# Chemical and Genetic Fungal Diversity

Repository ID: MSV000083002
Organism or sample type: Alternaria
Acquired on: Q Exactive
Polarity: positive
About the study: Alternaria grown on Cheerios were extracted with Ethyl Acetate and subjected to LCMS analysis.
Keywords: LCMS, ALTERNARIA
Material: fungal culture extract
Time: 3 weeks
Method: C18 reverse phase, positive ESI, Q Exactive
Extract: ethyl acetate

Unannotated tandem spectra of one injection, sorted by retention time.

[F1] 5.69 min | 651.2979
163.0727 | 478
177.0884 | 999
207.0990 | 616
239.1253 | 57
257.0810 | 97
269.1358 | 104
283.1514 | 134
449.1563 | 56
481.1831 | 93
511.1938 | 159

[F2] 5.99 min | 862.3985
60.0447 | 505
282.2791 | 170
300.2896 | 200
318.3002 | 999
319.3036 | 112
392.0669 | 32
448.1294 | 33

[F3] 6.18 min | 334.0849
158.9740 | 78
252.0309 | 59
257.0808 | 165
270.0424 | 631
288.0529 | 655
289.0528 | 72
293.0582 | 999
294.0609 | 76
311.0687 | 238
334.0839 | 422

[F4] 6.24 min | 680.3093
412.1569 | 378
438.1439 | 211
465.1318 | 999
507.1280 | 378
508.1341 | 215
525.1382 | 263
609.2611 | 770
610.2652 | 165
637.2936 | 234
680.3104 | 378

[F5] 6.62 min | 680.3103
364.0715 | 131
412.1568 | 371
421.1424 | 113
438.1441 | 223
440.1888 | 122
465.1318 | 999
609.2614 | 759
610.2646 | 156
637.2932 | 214
680.3102 | 379

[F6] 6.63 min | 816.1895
463.1039 | 126
478.1277 | 102
506.1233 | 999
507.1293 | 963
508.1340 | 200
524.1350 | 233
525.1412 | 183
780.1671 | 122
797.1721 | 80
798.1756 | 87

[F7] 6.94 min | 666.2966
184.0734 | 192
398.1411 | 171
407.1264 | 130
412.1573 | 196
424.1290 | 258
451.1164 | 999
595.2466 | 855
596.2507 | 201
623.2771 | 262
666.2963 | 401

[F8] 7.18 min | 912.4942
412.1572 | 611
430.1681 | 214
467.3132 | 999
468.3165 | 309
484.2144 | 709
501.2180 | 249
502.2249 | 436
525.2415 | 231
841.4431 | 343
912.4923 | 390

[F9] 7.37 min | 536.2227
408.1258 | 251
409.1381 | 59
410.1416 | 551
411.1440 | 79
451.1685 | 63
454.1678 | 999
455.1711 | 149
472.1789 | 65
495.1953 | 322
496.1968 | 60

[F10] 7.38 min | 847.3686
201.1640 | 115
336.0038 | 130
392.0665 | 974
393.0693 | 100
432.0974 | 154
448.1292 | 999
449.1329 | 177
476.1240 | 298
606.2392 | 128
650.2637 | 97

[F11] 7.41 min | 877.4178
232.0945 | 265
364.0720 | 266
392.0665 | 685
438.1447 | 708
448.1292 | 761
465.1321 | 862
483.2072 | 301
609.2615 | 772
662.3010 | 436
680.3110 | 999

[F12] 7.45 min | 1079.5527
412.1570 | 337
421.1424 | 126
438.1442 | 194
440.1893 | 112
465.1320 | 821
609.2615 | 999
610.2646 | 171
637.2936 | 294
680.3109 | 905
681.3137 | 195

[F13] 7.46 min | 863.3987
378.0501 | 584
392.0661 | 501
424.1293 | 701
434.1131 | 885
438.1450 | 495
448.1284 | 626
451.1166 | 835
465.1323 | 516
595.2480 | 799
666.2963 | 999

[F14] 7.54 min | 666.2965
135.0831 | 139
398.1416 | 129
407.1266 | 147
412.1573 | 254
424.1291 | 258
451.1165 | 999
595.2468 | 812
596.2496 | 194
623.2778 | 256
666.2911 | 354

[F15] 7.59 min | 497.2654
170.1540 | 152
219.0677 | 50
240.0169 | 84
284.0428 | 93
412.1422 | 100
446.1475 | 77
456.1689 | 391
457.1724 | 62
474.1784 | 274
497.2657 | 999

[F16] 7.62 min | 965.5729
355.2242 | 227
481.2923 | 999
482.2957 | 142
507.2716 | 763
508.2750 | 125

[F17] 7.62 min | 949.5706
465.2972 | 70
507.2717 | 999
508.2750 | 155

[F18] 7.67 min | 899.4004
412.1573 | 406
438.1443 | 205
440.1888 | 119
465.1321 | 830
466.1350 | 129
609.2618 | 999
610.2648 | 210
637.2931 | 278
680.3110 | 759
681.3136 | 182

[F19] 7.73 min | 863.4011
378.0510 | 669
424.1293 | 777
434.1133 | 999
438.1444 | 494
448.1285 | 544
451.1165 | 879
465.1322 | 534
595.2466 | 751
666.2961 | 834
680.3105 | 512

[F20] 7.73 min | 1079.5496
364.0715 | 102
412.1573 | 314
438.1445 | 198
440.1893 | 103
465.1321 | 805
609.2617 | 999
610.2649 | 177
637.2935 | 293
680.3110 | 935
681.3142 | 212

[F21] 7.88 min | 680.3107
364.0722 | 140
412.1570 | 392
421.1419 | 145
438.1443 | 259
447.1192 | 127
465.1320 | 999
609.2615 | 902
610.2649 | 180
637.2930 | 261
680.3104 | 415

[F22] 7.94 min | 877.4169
364.0717 | 320
392.0662 | 683
412.1570 | 272
438.1446 | 771
448.1288 | 831
465.1321 | 891
483.2068 | 278
609.2616 | 770
662.3012 | 501
680.3111 | 999

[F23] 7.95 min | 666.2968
398.1416 | 134
407.1265 | 148
412.1572 | 237
424.1289 | 240
451.1163 | 999
452.1189 | 118
595.2466 | 875
596.2498 | 183
623.2773 | 259
666.2960 | 432

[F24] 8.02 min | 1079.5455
412.1567 | 359
421.1416 | 106
438.1443 | 192
440.1889 | 106
465.1319 | 872
609.2614 | 999
610.2646 | 173
637.2936 | 287
680.3107 | 894
681.3137 | 186

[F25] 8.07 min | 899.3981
412.1576 | 493
438.1443 | 232
465.1318 | 836
470.1992 | 202
484.2152 | 213
609.2615 | 999
610.2643 | 220
637.2928 | 324
680.3109 | 779
681.3141 | 175

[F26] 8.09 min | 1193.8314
100.1120 | 266
200.1645 | 155
210.1487 | 999
211.1521 | 47
228.1593 | 424
328.2114 | 140
455.3112 | 49
555.3632 | 82
682.4619 | 201

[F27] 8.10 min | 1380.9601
100.1121 | 232
200.1646 | 145
210.1489 | 999
211.1522 | 55
228.1594 | 439
328.2116 | 149
455.3115 | 68
555.3632 | 125
682.4620 | 602
683.4654 | 116

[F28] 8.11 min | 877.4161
364.0715 | 402
392.0664 | 752
412.1569 | 319
438.1447 | 963
448.1288 | 999
465.1321 | 999
483.2073 | 339
609.2615 | 803
662.3011 | 580
680.3109 | 996

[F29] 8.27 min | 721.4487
306.2792 | 150
337.1596 | 930
338.1625 | 86
465.1324 | 96
609.2617 | 118
659.4105 | 999
660.4135 | 232
680.3112 | 107
691.4359 | 707
692.4388 | 176

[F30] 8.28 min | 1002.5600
306.2794 | 95
435.1472 | 70
452.2780 | 61
487.1788 | 77
489.1947 | 162
507.2048 | 311
525.2154 | 999
526.2186 | 136
539.1956 | 67
566.2418 | 61

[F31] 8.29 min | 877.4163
364.0719 | 300
392.0665 | 480
412.1574 | 276
438.1447 | 651
448.1289 | 573
465.1323 | 878
483.2071 | 293
609.2617 | 779
662.3013 | 413
680.3110 | 999

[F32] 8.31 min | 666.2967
398.1416 | 132
407.1265 | 141
412.1571 | 220
424.1292 | 251
451.1165 | 999
452.1200 | 104
595.2468 | 902
596.2499 | 174
623.2775 | 290
666.2963 | 436

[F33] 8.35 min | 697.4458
100.1122 | 215
200.1648 | 59
210.1490 | 276
211.1524 | 45
224.1646 | 132
225.1679 | 25
228.1595 | 130
242.1750 | 66
342.2276 | 29
697.4490 | 999

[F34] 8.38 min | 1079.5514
412.1570 | 329
421.1419 | 102
438.1443 | 193
440.1894 | 99
465.1319 | 776
609.2613 | 999
610.2644 | 163
637.2934 | 290
680.3107 | 990
681.3138 | 210

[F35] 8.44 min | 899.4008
412.1573 | 452
438.1437 | 199
465.1318 | 831
470.1994 | 149
484.2145 | 178
609.2613 | 999
610.2643 | 235
637.2929 | 283
680.3105 | 813
681.3134 | 219

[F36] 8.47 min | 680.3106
412.1569 | 420
421.1419 | 162
438.1443 | 262
447.1200 | 154
465.1318 | 999
466.1343 | 149
609.2614 | 995
610.2645 | 247
637.2931 | 308
680.3107 | 451

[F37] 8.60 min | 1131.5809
412.1572 | 726
465.1323 | 290
484.2144 | 797
502.2251 | 563
525.2419 | 335
769.3858 | 260
841.4434 | 559
912.4941 | 999
913.4977 | 346
1131.5820 | 944

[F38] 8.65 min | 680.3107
364.0714 | 144
412.1570 | 386
421.1424 | 146
438.1447 | 212
447.1197 | 137
465.1319 | 999
609.2614 | 917
610.2647 | 200
637.2930 | 268
680.3107 | 435

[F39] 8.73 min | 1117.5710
398.1416 | 217
412.1576 | 383
470.1992 | 240
484.2147 | 460
502.2253 | 294
827.4280 | 376
898.4780 | 738
899.4818 | 203
912.4936 | 321
1117.5670 | 999

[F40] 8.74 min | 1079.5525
412.1573 | 320
421.1416 | 112
438.1444 | 201
440.1891 | 99
465.1321 | 796
609.2614 | 999
610.2643 | 179
637.2937 | 286
680.3108 | 961
681.3141 | 209

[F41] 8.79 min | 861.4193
336.0757 | 219
364.0716 | 269
392.0667 | 311
438.1449 | 999
448.1290 | 698
465.1320 | 425
476.1613 | 177
499.2018 | 229
607.2466 | 377
664.3163 | 205

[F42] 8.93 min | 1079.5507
412.1573 | 323
421.1423 | 100
438.1444 | 187
465.1321 | 794
483.2068 | 108
609.2616 | 935
610.2646 | 171
637.2936 | 274
680.3110 | 999
681.3142 | 220

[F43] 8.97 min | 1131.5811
412.1570 | 599
465.1319 | 244
484.2144 | 644
501.2179 | 224
502.2248 | 466
525.2415 | 296
841.4431 | 490
912.4939 | 999
913.4965 | 328
1131.5820 | 832

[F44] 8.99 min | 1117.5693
398.1412 | 247
412.1571 | 500
470.1982 | 284
484.2143 | 603
502.2253 | 375
525.2413 | 248
827.4282 | 393
898.4777 | 783
912.4935 | 428
1117.5664 | 999

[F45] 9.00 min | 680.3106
364.0713 | 142
412.1569 | 388
421.1418 | 142
438.1443 | 239
447.1195 | 171
465.1317 | 986
609.2613 | 999
610.2647 | 207
637.2930 | 331
680.3105 | 480

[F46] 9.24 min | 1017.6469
306.2792 | 84
412.1570 | 272
438.1446 | 160
465.1321 | 716
466.1353 | 84
609.2615 | 999
610.2644 | 183
637.2935 | 268
680.3109 | 945
681.3138 | 200

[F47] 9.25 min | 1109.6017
412.1574 | 666
465.1321 | 947
484.2137 | 424
501.2176 | 557
609.2609 | 999
610.2635 | 512
680.3106 | 839
681.3132 | 456
894.4830 | 388
912.4929 | 421

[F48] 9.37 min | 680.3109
364.0717 | 149
412.1572 | 377
421.1424 | 154
438.1447 | 256
465.1323 | 999
466.1352 | 152
609.2618 | 962
610.2652 | 210
637.2935 | 297
680.3110 | 448

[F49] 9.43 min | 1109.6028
412.1570 | 632
430.1675 | 284
465.1319 | 909
484.2144 | 334
501.2177 | 579
609.2606 | 999
637.2925 | 306
680.3105 | 854
894.4834 | 408
912.4948 | 458

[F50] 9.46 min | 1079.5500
412.1568 | 369
438.1444 | 213
465.1317 | 854
466.1359 | 116
483.2061 | 112
609.2611 | 999
610.2643 | 194
637.2933 | 316
680.3104 | 962
681.3138 | 235

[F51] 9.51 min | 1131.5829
412.1570 | 780
465.1317 | 294
484.2143 | 873
501.2176 | 242
502.2249 | 539
525.2413 | 356
841.4430 | 514
912.4938 | 999
913.4966 | 259
1131.5825 | 760

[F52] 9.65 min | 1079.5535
412.1572 | 329
438.1444 | 204
465.1320 | 794
483.2069 | 123
609.2615 | 923
610.2648 | 176
637.2938 | 297
662.3004 | 124
680.3110 | 999
681.3148 | 237

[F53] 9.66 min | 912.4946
410.1416 | 248
412.1571 | 921
430.1678 | 356
484.2147 | 999
485.2198 | 173
501.2179 | 419
502.2251 | 730
525.2417 | 232
841.4437 | 474
912.4941 | 531

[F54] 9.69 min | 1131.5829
412.1570 | 553
484.2143 | 666
501.2178 | 233
502.2249 | 467
525.2413 | 298
769.3859 | 233
841.4430 | 508
912.4937 | 999
913.4967 | 301
1131.5824 | 702

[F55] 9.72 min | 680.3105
364.0717 | 135
412.1569 | 371
421.1416 | 132
438.1443 | 234
440.1892 | 117
465.1319 | 908
609.2614 | 999
610.2644 | 211
637.2931 | 285
680.3105 | 502

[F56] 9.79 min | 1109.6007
412.1571 | 655
430.1677 | 284
465.1318 | 873
484.2142 | 337
501.2177 | 516
609.2604 | 999
637.2925 | 312
680.3104 | 688
894.4830 | 332
912.4938 | 400

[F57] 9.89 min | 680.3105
364.0717 | 128
412.1570 | 374
421.1419 | 132
438.1442 | 229
440.1894 | 128
465.1319 | 999
609.2614 | 909
610.2651 | 190
637.2930 | 294
680.3105 | 415

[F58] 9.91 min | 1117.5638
412.1571 | 621
484.2145 | 662
501.2195 | 246
502.2250 | 477
525.2415 | 326
841.4432 | 445
898.4774 | 382
912.4940 | 806
913.4980 | 259
1117.5675 | 999

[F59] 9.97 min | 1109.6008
412.1571 | 651
430.1679 | 300
465.1321 | 862
484.2146 | 375
501.2178 | 640
609.2606 | 999
637.2928 | 301
680.3109 | 833
894.4833 | 457
912.4942 | 454

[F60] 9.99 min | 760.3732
86.0965 | 108
124.9999 | 47
184.0735 | 999
185.0772 | 117
334.1106 | 34
529.2001 | 104
545.1956 | 45
671.3140 | 93
689.3245 | 72
760.3737 | 217

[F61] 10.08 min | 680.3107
364.0718 | 125
412.1570 | 346
421.1418 | 145
438.1444 | 175
465.1320 | 999
466.1346 | 136
609.2615 | 653
610.2646 | 154
637.2931 | 205
680.3109 | 257

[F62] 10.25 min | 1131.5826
412.1566 | 706
465.1317 | 375
484.2142 | 767
502.2247 | 451
525.2411 | 368
609.2601 | 255
841.4422 | 541
912.4934 | 982
913.4958 | 341
1131.5811 | 999

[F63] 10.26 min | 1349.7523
398.1412 | 103
412.1574 | 187
470.1983 | 116
484.2144 | 254
502.2249 | 176
525.2414 | 122
755.3703 | 87
827.4300 | 143
898.4778 | 116
1349.7532 | 999

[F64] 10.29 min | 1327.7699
412.1578 | 589
470.1990 | 320
484.2147 | 706
502.2247 | 458
525.2415 | 335
827.4291 | 382
898.4785 | 999
899.4810 | 757
912.4946 | 612
913.4975 | 503

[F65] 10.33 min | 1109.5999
412.1569 | 690
430.1677 | 345
465.1318 | 852
483.2068 | 324
484.2145 | 414
501.2173 | 583
609.2601 | 999
680.3105 | 661
894.4832 | 435
912.4929 | 410

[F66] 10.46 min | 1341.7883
412.1566 | 564
484.2141 | 608
502.2246 | 414
525.2409 | 258
697.3134 | 225
769.3859 | 354
841.4427 | 671
842.4462 | 527
912.4937 | 999
913.4961 | 791

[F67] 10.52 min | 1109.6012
412.1569 | 759
465.1322 | 953
483.2071 | 315
484.2153 | 390
501.2177 | 639
609.2597 | 999
637.2917 | 322
680.3098 | 754
894.4830 | 521
912.4954 | 412

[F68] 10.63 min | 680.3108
364.0715 | 123
412.1569 | 353
421.1426 | 117
438.1444 | 217
465.1318 | 999
466.1349 | 136
609.2615 | 811
610.2651 | 150
637.2927 | 210
680.3110 | 361

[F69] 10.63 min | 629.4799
306.1259 | 48
362.1879 | 187
418.2505 | 454
419.2547 | 67
474.3133 | 999
475.3168 | 196
530.3762 | 397
531.3809 | 85
586.4379 | 282
587.4414 | 64

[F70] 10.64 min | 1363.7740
412.1570 | 483
484.2144 | 524
502.2249 | 385
525.2423 | 255
769.3856 | 271
841.4428 | 402
842.4466 | 289
912.4935 | 350
913.4962 | 247
1363.7688 | 999

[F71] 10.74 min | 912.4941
412.1571 | 883
430.1678 | 314
484.2145 | 999
501.2177 | 457
502.2249 | 750
525.2416 | 241
841.4438 | 660
842.4467 | 223
869.4751 | 229
912.4945 | 764

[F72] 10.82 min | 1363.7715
412.1571 | 606
484.2143 | 693
502.2252 | 453
525.2424 | 327
769.3866 | 282
841.4437 | 386
842.4468 | 277
912.4941 | 323
935.4835 | 250
1363.7706 | 999

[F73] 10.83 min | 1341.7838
412.1568 | 339
484.2145 | 352
501.2177 | 137
502.2253 | 236
525.2411 | 169
697.3121 | 126
769.3860 | 171
841.4432 | 550
912.4941 | 999
913.4965 | 264

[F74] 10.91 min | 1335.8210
472.2637 | 335
473.2673 | 102
579.3002 | 163
739.4250 | 183
740.4277 | 122
811.4824 | 372
812.4858 | 242
883.5393 | 385
884.5432 | 293
1335.8168 | 999

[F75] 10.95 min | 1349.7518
398.1413 | 92
412.1571 | 216
470.1985 | 119
484.2144 | 229
502.2258 | 155
525.2413 | 108
755.3702 | 79
827.4291 | 129
898.4770 | 91
1349.7528 | 999

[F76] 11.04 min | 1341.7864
412.1570 | 465
484.2144 | 609
501.2189 | 219
502.2250 | 421
525.2416 | 295
697.3135 | 236
769.3859 | 315
841.4434 | 656
912.4938 | 999
913.4966 | 211

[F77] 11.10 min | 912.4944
410.1414 | 242
412.1572 | 952
430.1677 | 302
484.2146 | 999
501.2177 | 362
502.2250 | 681
525.2419 | 234
841.4434 | 551
869.4747 | 203
912.4944 | 681

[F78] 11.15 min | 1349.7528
412.1580 | 78
484.2146 | 92
502.2247 | 67
685.4343 | 814
686.4374 | 999
687.4406 | 201
726.4619 | 78
727.4647 | 100
827.4274 | 53
1349.7537 | 496

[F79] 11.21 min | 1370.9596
439.2029 | 439
440.2065 | 137
495.2657 | 999
496.2692 | 382
551.3287 | 567
552.3320 | 236
607.3907 | 422
608.3943 | 197
663.4529 | 549
664.4562 | 290

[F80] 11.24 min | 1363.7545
412.1571 | 170
484.2144 | 204
502.2251 | 139
525.2414 | 107
697.3136 | 77
701.4086 | 201
769.3858 | 85
841.4424 | 150
912.4940 | 171
1363.7693 | 999

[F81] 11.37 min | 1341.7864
412.1569 | 378
484.2143 | 450
501.2175 | 185
502.2249 | 286
525.2411 | 206
697.3136 | 132
769.3857 | 139
841.4428 | 380
912.4937 | 999
913.4965 | 189

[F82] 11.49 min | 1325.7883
412.1566 | 695
439.2046 | 438
484.2143 | 778
495.2661 | 846
502.2246 | 438
551.3279 | 444
609.2992 | 481
825.4498 | 492
896.4985 | 999
912.4934 | 922

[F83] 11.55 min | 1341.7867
412.1567 | 363
484.2141 | 444
501.2173 | 187
502.2245 | 276
525.2410 | 205
697.3132 | 131
769.3854 | 131
841.4426 | 359
912.4934 | 999
913.4962 | 219

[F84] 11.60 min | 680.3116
412.1565 | 313
421.1420 | 122
438.1450 | 142
439.2010 | 135
465.1317 | 999
466.1360 | 128
495.2655 | 197
609.2613 | 487
637.2927 | 147
680.3093 | 193

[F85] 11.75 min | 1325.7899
412.1570 | 956
484.2148 | 939
501.2176 | 466
502.2250 | 461
525.2436 | 410
609.2972 | 599
825.4498 | 582
878.4877 | 355
896.4984 | 999
912.4939 | 872

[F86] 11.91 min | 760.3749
86.0964 | 94
184.0734 | 999
185.0771 | 104
334.1109 | 64
529.1996 | 187
545.1945 | 108
570.2253 | 55
671.3145 | 211
689.3218 | 119
760.3718 | 449

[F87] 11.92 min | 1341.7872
412.1570 | 396
484.2144 | 511
501.2175 | 191
502.2249 | 330
525.2413 | 235
697.3132 | 154
769.3857 | 160
841.4428 | 405
912.4937 | 999
913.4967 | 189

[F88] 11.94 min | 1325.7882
412.1572 | 697
484.2142 | 759
501.2175 | 506
502.2250 | 503
609.2982 | 613
825.4485 | 526
841.4446 | 447
878.4861 | 408
896.4978 | 999
912.4937 | 788

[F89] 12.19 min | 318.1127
236.0578 | 47
254.0697 | 128
272.0808 | 999
272.8551 | 44
273.0840 | 55
277.0868 | 77
290.0914 | 272
295.0966 | 378
313.1073 | 45
318.1136 | 122

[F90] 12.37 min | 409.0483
326.9929 | 83
345.0056 | 884
346.0085 | 78
358.9853 | 57
363.0163 | 825
364.0194 | 90
368.0216 | 999
369.0244 | 117
386.0321 | 71
409.0483 | 239

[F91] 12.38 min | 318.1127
244.8600 | 368
253.8806 | 245
254.8443 | 443
272.0809 | 946
272.8550 | 999
276.8969 | 254
277.8601 | 129
290.0914 | 270
295.0963 | 232
295.8690 | 229

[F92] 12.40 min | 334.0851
158.9740 | 85
252.0310 | 62
270.0424 | 600
271.0453 | 44
288.0531 | 603
289.0560 | 47
293.0583 | 999
294.0611 | 84
311.0689 | 251
334.0849 | 139
